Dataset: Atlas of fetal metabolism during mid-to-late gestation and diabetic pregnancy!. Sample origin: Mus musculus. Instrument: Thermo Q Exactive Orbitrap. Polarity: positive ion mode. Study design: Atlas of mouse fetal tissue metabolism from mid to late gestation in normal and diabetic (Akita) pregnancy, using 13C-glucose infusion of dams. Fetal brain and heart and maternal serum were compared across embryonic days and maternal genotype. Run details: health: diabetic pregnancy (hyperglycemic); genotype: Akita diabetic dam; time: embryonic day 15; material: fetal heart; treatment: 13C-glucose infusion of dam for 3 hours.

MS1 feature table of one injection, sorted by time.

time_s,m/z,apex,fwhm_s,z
815,240.1708,4.1e3,32,-
818,379.8997,4.4e3,60,-
818,122.9701,3.3e3,25,-
822,193.0950,5.4e4,172,1
822,209.0690,3.2e4,151,-
822,239.9323,1.8e4,192,-
822,240.9981,5.3e3,134,-
822,218.9361,4.4e3,60,-
822,199.0149,3.9e3,61,-
822,268.1038,3.8e3,25,-
822,146.9257,3.3e3,21,-
826,291.0686,2.9e4,181,-
826,197.0089,1.3e4,171,-
826,252.0488,5.2e3,148,-
826,284.9880,4.1e3,60,-
826,315.1493,4.1e3,64,-
826,137.9805,3.4e3,28,-
829,212.1057,3.0e4,133,-
829,124.0041,4.4e3,71,-
829,118.0910,3.4e3,46,-
833,212.0139,2.2e4,71,-
833,432.8874,5.7e3,140,-
833,251.1601,5.2e3,99,-
833,341.8618,5.1e3,14,-
833,136.9464,4.3e3,14,-
833,103.0871,3.7e3,32,-
833,197.1538,3.5e3,36,-
836,360.9060,1.4e4,25,-
836,212.1208,5.5e3,32,-
836,142.0520,4.5e3,109,-
836,299.2581,4.3e3,116,-
840,262.8882,9.4e4,29,-
840,274.9593,7.8e4,29,-
840,284.8701,5.0e4,29,-
840,279.9148,4.8e4,29,-
840,306.8520,1.6e4,29,-
840,325.8967,1.3e4,25,-
840,300.8440,9.6e3,25,-
840,469.0208,9.5e3,25,-
840,278.8621,8.5e3,21,-
